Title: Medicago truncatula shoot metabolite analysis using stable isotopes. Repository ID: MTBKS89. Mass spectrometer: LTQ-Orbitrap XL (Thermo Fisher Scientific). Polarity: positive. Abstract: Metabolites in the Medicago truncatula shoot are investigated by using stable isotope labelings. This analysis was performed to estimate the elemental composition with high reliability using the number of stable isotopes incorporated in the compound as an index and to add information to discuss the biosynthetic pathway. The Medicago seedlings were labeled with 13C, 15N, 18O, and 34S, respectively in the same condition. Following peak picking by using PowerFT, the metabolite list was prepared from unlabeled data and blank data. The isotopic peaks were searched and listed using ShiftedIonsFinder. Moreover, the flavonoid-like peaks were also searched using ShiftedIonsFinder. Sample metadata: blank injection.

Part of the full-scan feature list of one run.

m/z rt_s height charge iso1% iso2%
173.030 306 8.6e4 - - -
184.003 306 8.1e4 - - -
113.964 306 4.2e4 - - -
132.004 308 1.4e5 - - -
102.034 308 1.1e5 - - -
201.008 308 6.2e4 - - -
207.985 308 3.8e4 - - -
167.013 311 2.4e5 - - -
158.003 311 1.9e5 - - -
119.107 311 1.6e5 1 7 -
102.091 311 1.2e5 - - -
113.133 313 2.5e5 1 9 -
154.159 313 1.0e5 1 12 -
283.263 313 8.6e4 1 20 -
133.086 313 7.9e4 - - -
172.170 313 6.5e4 1 14 -
127.112 313 3.9e4 - - -
461.384 313 3.8e4 1 23 -
123.081 313 3.4e4 - - -
163.133 315 8.3e5 - - -
125.986 315 4.0e5 - - -
101.060 315 7.7e4 - - -
179.070 315 7.5e4 - - -
155.107 315 5.2e4 - - -
145.122 315 4.5e4 - - -
197.081 315 3.6e4 - - -
107.070 318 1.0e5 - - -
141.091 318 8.8e4 - - -
143.107 318 5.5e4 - - -
413.266 320 2.5e5 1 25 -
393.298 320 7.1e4 1 23 -
181.084 320 5.0e4 - - -
139.112 320 3.8e4 - - -
193.131 320 3.7e4 - - -
157.084 320 3.7e4 - - -
185.115 322 3.8e5 1 10 -
158.964 322 1.2e5 - - -
226.952 322 1.2e5 - - -
220.935 322 1.0e5 - - -
429.240 322 9.5e4 - - -
107.967 322 9.3e4 - - -
288.922 322 6.7e4 - - -
201.089 322 5.3e4 - - -
243.942 322 4.1e4 - - -
195.088 327 5.3e5 - - -
171.149 327 3.4e5 - - -
163.133 332 8.5e5 1 9 -
171.102 332 4.0e4 - - -
180.160 334 2.1e5 1 8 -
208.191 334 1.8e5 1 13 -
103.050 334 1.5e5 - - -
197.081 334 4.0e4 - - -
169.086 334 3.7e4 - - -
150.014 337 4.7e4 - - -
171.138 339 4.2e4 - - -
436.342 344 2.3e5 - - -
125.986 346 4.8e5 - - -
171.149 346 4.3e5 - - -
106.086 346 6.4e4 - - -
106.050 348 3.7e4 - - -
185.023 351 3.8e4 - - -
125.986 353 5.1e5 - - -
171.149 353 4.7e5 - - -
195.088 360 7.1e5 - - -
437.346 363 7.1e4 1 15 -
416.374 365 5.9e4 1 26 -
227.983 365 3.3e4 - - -
125.986 367 4.7e5 - - -
186.956 367 2.6e5 1 4 -
167.013 367 2.3e5 1 7 -
104.107 367 1.4e5 - - -
200.972 367 5.0e4 - - -
256.154 367 3.4e4 - - -
125.986 384 4.8e5 - - -
171.149 387 4.8e5 - - -
143.997 387 1.1e5 - - -
142.976 389 4.1e4 - - -
125.986 399 4.6e5 - - -
118.086 399 6.8e4 - - -
178.036 399 3.9e4 - - -
125.986 411 4.5e5 - - -
360.150 416 6.7e4 - - -
134.987 425 4.9e4 - - -
127.073 428 2.7e5 - - -
102.970 428 8.8e4 - - -
163.133 430 3.3e5 - - -
329.324 430 6.4e4 1 24 -
120.981 430 3.5e4 - - -
148.976 432 7.8e4 - - -
232.980 435 3.0e5 - - -
141.959 435 2.5e5 - - -
163.940 435 2.0e5 - - -
158.961 435 1.9e5 - - -
236.939 435 1.3e5 - - -
209.964 435 1.0e5 - - -
135.945 435 9.5e4 - - -
145.930 435 8.8e4 - - -
118.943 435 7.9e4 - - -
191.954 435 7.1e4 - - -
213.923 435 6.4e4 - - -
201.008 435 6.0e4 - - -
200.972 435 5.6e4 - - -
259.941 435 4.1e4 - - -
182.985 437 1.1e5 - - -
204.967 437 1.0e5 - - -
176.971 437 7.7e4 - - -
223.980 437 6.7e4 - - -
128.951 437 6.4e4 - - -
149.961 437 5.6e4 - - -
219.949 437 5.2e4 - - -
184.961 437 5.0e4 - - -
227.983 437 4.7e4 - - -
146.938 437 3.4e4 - - -
275.888 437 3.4e4 - - -
187.964 437 3.3e4 - - -
195.088 440 8.5e5 1 9 -
171.992 440 3.0e5 1 3 -
167.013 440 2.4e5 - - -
211.097 440 2.3e5 1 13 -
130.965 440 1.5e5 - - -
197.081 440 6.4e4 1 12 -
135.102 440 3.8e4 - - -
162.991 442 9.6e4 - - -
149.003 442 6.8e4 - - -
155.030 442 5.4e4 - - -
123.003 442 3.5e4 - - -
164.030 444 6.8e4 - - -
158.013 447 3.3e4 - - -
116.986 452 8.0e4 - - -
184.003 454 4.8e4 - - -
193.974 454 4.1e4 - - -
125.986 457 5.7e5 - - -
235.181 457 1.7e5 1 17 -
152.947 457 1.4e5 - - -
107.967 457 6.9e4 - - -
102.034 457 6.1e4 - - -
142.976 457 5.9e4 - - -
255.944 457 4.2e4 - - -
220.935 466 5.1e4 - - -
125.986 469 5.1e5 - - -
163.133 498 2.5e5 - - -
158.961 538 6.7e4 - - -
171.149 540 3.7e5 - - -
125.986 542 4.3e5 - - -
127.039 557 2.8e5 - - -
163.133 560 2.2e5 - - -
125.986 569 4.3e5 - - -
171.149 576 3.8e5 - - -
163.133 576 2.2e5 - - -
195.088 578 8.5e5 - - -
137.133 581 4.7e4 - - -
127.039 585 3.3e5 1 7 -
127.039 595 2.8e5 1 8 -
163.133 597 2.0e5 - - -
141.091 602 3.4e4 - - -
125.986 606 4.0e5 - - -
124.039 606 4.6e4 - - -
130.123 623 3.7e4 - - -
111.117 625 3.5e4 - - -
130.965 627 2.2e5 - - -
118.943 627 5.5e4 - - -
127.039 630 3.1e5 - - -
255.232 630 3.6e4 - - -
223.064 632 3.3e4 - - -
130.965 634 2.5e5 - - -
102.970 634 1.7e5 - - -
148.976 634 1.6e5 - - -
153.127 634 1.3e5 1 11 -
329.324 634 1.2e5 1 23 -
134.987 634 7.3e4 - - -
120.981 634 7.0e4 - - -
163.940 634 6.8e4 - - -
179.070 637 1.5e5 1 12 4
129.127 637 7.8e4 - - -
176.971 637 4.6e4 - - -
141.091 637 4.1e4 - - -
126.998 637 4.1e4 - - -
174.991 639 4.0e4 - - -
135.003 639 3.8e4 - - -
196.973 639 3.7e4 - - -
163.133 648 2.2e5 - - -
125.986 672 4.7e5 - - -
171.149 672 4.2e5 - - -
195.088 677 7.9e5 - - -
125.986 695 4.3e5 - - -
195.088 712 8.1e5 - - -
127.039 712 3.2e5 - - -
238.159 712 3.5e4 - - -
209.964 714 5.0e4 - - -
191.954 716 3.6e4 - - -
202.180 742 6.6e4 - - -
125.986 745 4.9e5 - - -
167.013 745 3.0e5 - - -
163.133 745 2.3e5 - - -
288.235 759 3.4e4 - - -
224.143 762 3.6e4 1 17 -
167.013 764 3.6e5 - - -
186.956 764 1.9e5 - - -
102.034 764 1.6e5 - - -
279.159 764 6.3e4 - - -
139.050 767 5.4e4 - - -
171.149 771 4.2e5 - - -
167.013 779 4.2e5 - - -
392.288 783 1.7e5 - - -
125.986 788 4.9e5 - - -
102.034 788 2.3e5 - - -
186.956 788 2.0e5 - - -
195.088 791 7.9e5 - - -
163.133 791 2.2e5 - - -
102.034 793 2.3e5 - - -
132.102 793 4.3e4 - - -
250.051 795 4.1e4 - - -
102.034 798 2.6e5 - - -
186.956 800 2.0e5 - - -
204.027 805 4.4e4 - - -
102.034 810 2.9e5 - - -
158.003 810 2.3e5 - - -
371.316 810 1.5e5 - - -
163.133 812 2.1e5 - - -
232.980 817 3.2e5 - - -
178.028 817 4.5e4 - - -
167.013 822 4.8e5 - - -
163.133 822 2.1e5 - - -
388.342 824 3.7e4 - - -
194.118 827 2.0e5 - - -
171.149 829 4.1e5 - - -
186.956 837 1.8e5 - - -
102.034 839 2.9e5 - - -
163.133 839 2.2e5 - - -
196.154 839 4.5e4 - - -
391.284 841 6.5e5 - - -
125.986 841 4.4e5 - - -
151.097 841 1.5e5 - - -
168.123 841 5.8e4 - - -
167.013 846 5.1e5 - - -
171.149 846 4.2e5 - - -
163.133 849 2.2e5 - - -
127.039 858 2.2e5 - - -
125.986 863 4.9e5 - - -
171.149 868 4.5e5 - - -
125.986 871 4.9e5 - - -
186.956 871 2.3e5 - - -
100.112 873 2.0e5 1 7 -
158.003 878 2.7e5 - - -
167.013 883 4.8e5 - - -
102.034 885 3.3e5 - - -
372.319 885 3.9e4 - - -
182.985 892 1.6e5 - - -
122.096 892 4.7e4 - - -
151.035 892 4.3e4 1 14 -
184.003 900 1.5e5 - - -
102.091 900 1.5e5 - - -
167.013 902 5.4e5 - - -
102.034 902 3.8e5 - - -
158.003 902 2.9e5 - - -
167.013 907 5.9e5 - - -
171.149 909 5.1e5 - - -
195.088 912 7.4e5 - - -
125.986 912 4.4e5 - - -
163.133 912 2.3e5 - - -
121.086 912 4.6e4 - - -
136.087 914 4.6e4 - - -
102.034 924 3.7e5 - - -
142.976 926 5.5e4 - - -
158.003 929 3.0e5 - - -
132.004 929 1.7e5 - - -
125.986 936 4.5e5 - - -
102.034 936 3.9e5 - - -
167.013 941 5.7e5 - - -
158.003 943 2.9e5 - - -
195.123 945 3.2e5 1 10 -
217.105 945 1.5e5 1 9 -
212.149 945 9.6e4 - - -
240.181 945 5.8e4 - - -
171.149 950 4.5e5 - - -
125.107 952 1.4e5 1 8 -
195.088 959 8.4e5 - - -
199.181 959 1.1e5 - - -
187.126 959 7.9e4 1 14 -
186.956 964 3.6e5 - - -
167.013 969 5.6e5 - - -
102.034 969 3.8e5 - - -
163.133 971 2.0e5 - - -
158.003 976 3.2e5 - - -
245.186 979 8.1e4 - - -
186.956 983 5.2e5 1 4 -
158.961 986 1.9e5 - - -
201.008 986 4.7e4 - - -
102.034 988 4.0e5 - - -
167.013 993 6.2e5 - - -
125.986 997 4.2e5 - - -
125.986 1009 4.3e5 - - -
184.003 1019 1.8e5 - - -
185.023 1024 6.3e4 - - -
213.018 1024 3.9e4 - - -
167.013 1026 6.5e5 - - -
171.149 1026 4.7e5 - - -
125.986 1026 4.6e5 - - -
239.149 1028 6.1e5 1 11 -
256.176 1028 6.0e5 1 10 -
261.131 1028 2.2e5 1 9 -
284.207 1028 1.4e5 - - -
171.149 1030 4.8e5 - - -
193.974 1030 6.5e4 - - -
227.983 1038 1.1e5 - - -
236.939 1038 1.1e5 - - -
204.967 1038 3.6e4 - - -
102.034 1047 4.1e5 - - -
125.986 1049 3.9e5 - - -
163.133 1052 1.9e5 - - -
102.034 1059 4.0e5 - - -
167.013 1063 6.6e5 - - -
255.944 1063 4.5e4 - - -
172.153 1066 5.7e4 - - -
187.144 1068 6.3e4 - - -
199.988 1073 5.8e4 - - -
125.986 1075 4.4e5 - - -
158.003 1075 3.4e5 - - -
132.004 1075 2.1e5 - - -
173.030 1075 1.8e5 - - -
262.636 1075 4.0e4 - - -
178.009 1075 3.6e4 - - -
293.161 1077 7.4e4 1 12 -
150.014 1077 4.0e4 - - -
207.985 1080 4.5e4 - - -
167.013 1082 6.2e5 1 7 -
102.034 1084 4.3e5 - - -
184.003 1084 1.9e5 - - -
135.102 1084 1.6e5 1 11 -
157.084 1087 6.4e4 - - -
152.128 1087 3.9e4 - - -
125.986 1092 4.1e5 - - -
186.956 1092 3.4e5 - - -
111.020 1092 5.6e4 - - -
300.202 1094 6.4e5 1 14 -
283.175 1094 2.1e5 1 14 -
305.157 1094 1.4e5 - - -
182.985 1094 1.3e5 - - -
328.233 1094 4.4e4 - - -
132.004 1096 2.1e5 - - -
163.133 1101 1.6e5 - - -
185.115 1106 4.2e4 - - -
314.181 1108 3.9e4 - - -
102.034 1120 4.0e5 - - -
227.169 1131 3.5e4 - - -
227.175 1133 5.3e6 1 13 1
272.233 1133 1.2e6 1 14 -
249.157 1133 1.0e6 1 13 1
475.326 1133 2.9e5 1 25 -
453.344 1133 2.7e5 - - -
300.265 1133 7.1e4 - - -
314.244 1133 5.3e4 - - -
228.173 1133 3.9e4 - - -
344.228 1146 4.5e5 1 15 -
327.201 1146 7.6e4 - - -
349.183 1146 5.3e4 - - -
167.013 1149 5.9e5 - - -
158.003 1149 3.1e5 - - -
186.956 1149 2.3e5 - - -
102.034 1161 4.2e5 - - -
336.165 1168 6.4e4 - - -
130.159 1168 6.0e4 1 10 -
316.212 1168 4.8e4 - - -
158.003 1170 3.1e5 - - -
151.097 1175 9.3e4 - - -
167.013 1177 5.7e5 - - -
171.149 1177 4.4e5 - - -
102.034 1180 4.2e5 - - -
125.986 1180 3.9e5 - - -
114.091 1182 7.1e5 1 7 -
227.175 1184 6.0e4 1 13 -
136.073 1184 3.3e4 - - -
174.113 1189 4.4e4 - - -
388.254 1191 2.5e5 1 19 -
171.149 1194 4.2e5 - - -
393.210 1194 4.0e4 - - -
228.113 1194 3.9e4 - - -
171.149 1203 4.2e5 - - -
284.139 1203 2.2e5 1 17 -
167.013 1206 5.9e5 - - -
160.133 1210 3.6e4 - - -
171.149 1225 4.2e5 - - -
125.986 1227 3.8e5 - - -
158.003 1227 2.9e5 - - -
102.034 1230 4.2e5 - - -
132.004 1230 1.9e5 - - -
284.139 1230 7.1e4 1 18 -
432.280 1232 2.1e5 1 16 -
167.013 1237 5.6e5 - - -
102.034 1244 4.4e5 - - -
215.125 1246 1.1e5 1 10 -
228.113 1246 5.7e4 - - -
210.170 1246 3.7e4 - - -
167.013 1249 5.0e5 - - -
171.149 1249 3.8e5 - - -
193.143 1249 1.0e5 1 12 -
158.003 1251 3.0e5 - - -
340.259 1254 1.0e5 - - -
125.986 1256 3.7e5 - - -
188.128 1261 7.9e4 - - -
